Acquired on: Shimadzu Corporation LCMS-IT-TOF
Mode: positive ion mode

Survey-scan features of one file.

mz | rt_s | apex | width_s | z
840.587 | 1476 | 2.6e5 | 4 | -
385.272 | 1477 | 2.5e5 | 4 | -
424.256 | 1480 | 2.1e5 | 9 | -
312.941 | 1481 | 1.5e5 | 4 | -
391.282 | 1485 | 2.2e5 | 6 | -
282.908 | 1486 | 2.3e5 | 7 | -
391.278 | 1486 | 1.9e5 | 17 | -
424.761 | 1486 | 7.4e4 | 9 | -
186.015 | 1486 | 3.3e4 | 7 | -
301.143 | 1488 | 1.3e5 | 5 | -
271.918 | 1489 | 1.0e5 | 15 | -
254.911 | 1489 | 4.4e4 | 6 | -
392.284 | 1490 | 6.5e4 | 14 | -
326.915 | 1491 | 2.2e5 | 11 | -
400.846 | 1491 | 1.5e5 | 5 | -
395.841 | 1491 | 3.7e4 | 9 | -
230.890 | 1491 | 3.2e4 | 4 | -
329.252 | 1491 | 2.7e4 | 11 | -
271.193 | 1491 | 2.7e4 | 6 | -
332.904 | 1491 | 2.5e4 | 8 | -
285.894 | 1492 | 1.9e5 | 12 | -
359.816 | 1492 | 1.4e5 | 12 | -
505.748 | 1492 | 9.7e4 | 9 | -
296.960 | 1492 | 2.0e4 | 8 | -
275.918 | 1493 | 8.4e4 | 9 | -
482.784 | 1493 | 3.1e4 | 10 | -
329.326 | 1493 | 2.5e4 | 9 | -
300.919 | 1494 | 2.7e5 | 16 | -
286.895 | 1494 | 2.7e5 | 7 | -
404.816 | 1494 | 2.5e5 | 19 | 1
272.913 | 1494 | 7.0e4 | 8 | -
377.823 | 1494 | 5.3e4 | 15 | -
249.202 | 1494 | 3.7e4 | 9 | -
254.919 | 1494 | 3.4e4 | 10 | -
288.199 | 1494 | 2.4e4 | 8 | -
246.863 | 1495 | 3.1e5 | 8 | -
327.914 | 1495 | 2.5e5 | 14 | -
259.893 | 1495 | 1.7e5 | 12 | 1
302.917 | 1495 | 6.0e4 | 6 | -
224.010 | 1495 | 4.4e4 | 9 | -
180.988 | 1495 | 2.4e4 | 8 | -
288.278 | 1495 | 2.0e4 | 6 | -
259.898 | 1496 | 1.5e5 | 10 | 1
247.945 | 1497 | 9.9e4 | 3 | -
306.894 | 1497 | 6.0e4 | 11 | -
375.823 | 1497 | 3.1e4 | 10 | -
250.994 | 1497 | 2.1e4 | 8 | -
396.900 | 1498 | 1.5e5 | 20 | -
299.916 | 1498 | 8.4e4 | 7 | -
407.823 | 1498 | 7.4e4 | 5 | -
154.992 | 1498 | 5.7e4 | 10 | -
481.729 | 1498 | 4.4e4 | 8 | -
195.994 | 1498 | 3.7e4 | 11 | -
278.893 | 1498 | 2.4e4 | 7 | -
417.844 | 1499 | 3.8e4 | 15 | -
271.913 | 1500 | 1.6e5 | 8 | -
214.092 | 1501 | 6.1e4 | 17 | -
304.891 | 1502 | 1.2e5 | 15 | -
258.886 | 1504 | 6.3e4 | 23 | -
271.193 | 1504 | 2.8e4 | 7 | -
350.987 | 1506 | 1.3e5 | 11 | -
276.897 | 1507 | 1.3e5 | 22 | -
347.919 | 1507 | 3.8e4 | 18 | -
348.986 | 1508 | 1.2e5 | 12 | -
200.986 | 1508 | 3.0e4 | 13 | -
301.140 | 1509 | 1.8e5 | 71 | -
279.157 | 1509 | 9.0e4 | 17 | -
277.891 | 1509 | 4.6e4 | 9 | -
318.917 | 1510 | 5.8e4 | 19 | -
392.285 | 1511 | 7.4e4 | 7 | -
278.893 | 1512 | 3.7e4 | 10 | -
149.027 | 1513 | 3.4e4 | 17 | -
249.202 | 1516 | 6.4e4 | 19 | -
215.085 | 1516 | 2.1e4 | 12 | -
414.262 | 1518 | 6.2e4 | 12 | -
327.003 | 1519 | 1.4e5 | 7 | -
174.996 | 1521 | 2.7e4 | 8 | -
141.000 | 1526 | 3.2e4 | 8 | -
274.121 | 1527 | 9.4e4 | 6 | -
331.005 | 1528 | 3.7e4 | 10 | -
158.023 | 1528 | 2.7e4 | 7 | -
350.984 | 1530 | 1.2e5 | 7 | -
329.006 | 1531 | 9.1e4 | 4 | -
302.142 | 1531 | 3.1e4 | 9 | -
141.957 | 1533 | 7.4e4 | 8 | -
352.973 | 1534 | 2.4e4 | 10 | -
290.923 | 1535 | 4.4e4 | 11 | -
205.023 | 1535 | 3.9e4 | 14 | -
274.124 | 1536 | 1.7e5 | 13 | -
330.996 | 1537 | 3.7e4 | 9 | -
414.270 | 1538 | 4.0e4 | 11 | -
414.261 | 1540 | 3.7e4 | 17 | -
149.027 | 1541 | 3.4e4 | 15 | -
201.989 | 1541 | 3.3e4 | 10 | -
327.007 | 1545 | 1.4e5 | 7 | -
215.092 | 1546 | 4.4e4 | 13 | -
302.142 | 1551 | 5.4e4 | 16 | -
236.074 | 1552 | 5.0e4 | 17 | -
141.000 | 1554 | 3.9e4 | 23 | -
158.028 | 1555 | 8.6e4 | 10 | -
352.973 | 1556 | 4.0e4 | 15 | -
220.999 | 1558 | 6.2e4 | 32 | -
350.979 | 1559 | 1.4e5 | 8 | -
149.027 | 1559 | 3.4e4 | 12 | -
333.039 | 1561 | 3.0e4 | 34 | -
392.284 | 1561 | 3.0e4 | 11 | -
327.004 | 1562 | 1.0e5 | 13 | -
331.005 | 1562 | 4.1e4 | 13 | -
279.157 | 1564 | 9.4e4 | 22 | -
223.093 | 1565 | 2.4e4 | 4 | -
330.996 | 1568 | 4.6e4 | 13 | -
429.239 | 1568 | 3.7e4 | 10 | -
414.270 | 1571 | 6.9e4 | 11 | -
236.068 | 1572 | 1.0e5 | 5 | -
141.957 | 1576 | 4.1e4 | 7 | -
201.109 | 1576 | 3.4e4 | 8 | -
301.140 | 1579 | 1.3e5 | 14 | 1
392.284 | 1579 | 6.7e4 | 10 | -
274.123 | 1580 | 2.7e5 | 68 | -
160.965 | 1580 | 3.2e4 | 16 | -
174.996 | 1580 | 3.0e4 | 10 | -
329.002 | 1583 | 1.7e5 | 69 | -
158.028 | 1584 | 6.0e4 | 62 | -
205.014 | 1585 | 2.0e4 | 8 | -
271.185 | 1587 | 3.8e4 | 6 | -
220.993 | 1588 | 1.0e5 | 6 | -
201.989 | 1588 | 2.5e4 | 8 | -
327.004 | 1590 | 1.5e5 | 9 | -
414.269 | 1590 | 6.8e4 | 9 | -
290.914 | 1593 | 2.4e4 | 19 | -
174.989 | 1594 | 3.1e4 | 9 | -
429.240 | 1594 | 3.1e4 | 9 | -
348.986 | 1597 | 9.4e4 | 3 | -
249.202 | 1598 | 3.4e4 | 11 | -
327.007 | 1600 | 1.3e5 | 9 | -
174.996 | 1600 | 2.4e4 | 4 | -
279.156 | 1601 | 9.8e4 | 19 | -
331.004 | 1601 | 4.2e4 | 16 | -
201.110 | 1601 | 2.4e4 | 7 | -
160.965 | 1602 | 4.2e4 | 17 | -
414.270 | 1603 | 6.9e4 | 6 | -
333.039 | 1603 | 4.4e4 | 19 | -
279.162 | 1609 | 1.1e5 | 12 | -
205.023 | 1609 | 4.0e4 | 12 | -
327.006 | 1611 | 1.4e5 | 4 | -
215.093 | 1613 | 4.4e4 | 15 | -
348.987 | 1615 | 1.2e5 | 19 | -
141.956 | 1617 | 4.5e4 | 34 | -
392.293 | 1617 | 2.9e4 | 10 | -
174.996 | 1617 | 2.4e4 | 8 | -
392.284 | 1618 | 7.5e4 | 10 | -
141.962 | 1618 | 4.3e4 | 15 | -
265.051 | 1618 | 2.7e4 | 11 | -
249.203 | 1620 | 6.9e4 | 8 | -
327.004 | 1623 | 1.4e5 | 8 | -
301.139 | 1623 | 1.4e5 | 18 | 1
274.120 | 1624 | 2.4e5 | 4 | -
329.002 | 1625 | 1.4e5 | 30 | -
215.093 | 1625 | 2.9e4 | 8 | -
220.998 | 1626 | 5.2e4 | 48 | -
261.142 | 1627 | 3.4e4 | 10 | -
302.142 | 1629 | 2.7e4 | 6 | -
271.185 | 1629 | 2.0e4 | 7 | -
141.001 | 1630 | 3.5e4 | 31 | -
201.109 | 1631 | 2.7e4 | 13 | -
301.146 | 1632 | 5.0e4 | 7 | -
160.965 | 1633 | 2.9e4 | 6 | -
215.093 | 1635 | 2.9e4 | 6 | -
350.976 | 1636 | 1.2e5 | 12 | -
301.140 | 1637 | 1.2e5 | 14 | -
414.270 | 1638 | 5.5e4 | 4 | -
174.996 | 1646 | 3.7e4 | 9 | -
392.284 | 1647 | 5.8e4 | 14 | -
205.022 | 1648 | 3.8e4 | 31 | -
348.987 | 1649 | 9.7e4 | 31 | -
301.145 | 1651 | 4.9e4 | 9 | -
215.093 | 1651 | 3.6e4 | 24 | -
160.965 | 1651 | 3.4e4 | 9 | -
352.973 | 1653 | 4.1e4 | 13 | -
261.151 | 1655 | 3.1e4 | 12 | -
236.075 | 1656 | 1.2e5 | 6 | -
330.996 | 1657 | 5.3e4 | 7 | -
141.962 | 1660 | 2.6e4 | 11 | -
220.993 | 1662 | 9.2e4 | 7 | -
249.202 | 1664 | 3.0e4 | 13 | -
329.002 | 1665 | 1.5e5 | 41 | -
160.965 | 1667 | 3.2e4 | 11 | -
333.039 | 1669 | 4.4e4 | 33 | -
261.151 | 1669 | 3.1e4 | 13 | -
158.028 | 1670 | 9.4e4 | 10 | -
330.008 | 1670 | 2.4e4 | 8 | -
220.998 | 1672 | 4.7e4 | 26 | -
279.162 | 1677 | 1.2e5 | 10 | -
331.005 | 1677 | 2.9e4 | 22 | -
414.270 | 1679 | 5.5e4 | 31 | -
174.996 | 1679 | 2.1e4 | 5 | -
350.979 | 1681 | 1.2e5 | 20 | -
236.068 | 1681 | 4.5e4 | 25 | -
276.120 | 1684 | 2.4e4 | 7 | -
236.073 | 1685 | 1.1e5 | 11 | -
392.284 | 1687 | 2.7e4 | 9 | -
249.209 | 1692 | 3.2e4 | 6 | -
141.001 | 1695 | 5.2e4 | 16 | -
236.068 | 1695 | 5.0e4 | 17 | -
149.027 | 1695 | 3.4e4 | 10 | -
174.996 | 1695 | 3.1e4 | 12 | -
205.022 | 1695 | 2.6e4 | 8 | -
327.003 | 1696 | 8.9e4 | 7 | -
215.091 | 1696 | 2.9e4 | 7 | -
301.144 | 1697 | 9.0e4 | 15 | -
392.293 | 1698 | 2.9e4 | 7 | -
327.007 | 1705 | 1.0e5 | 9 | -
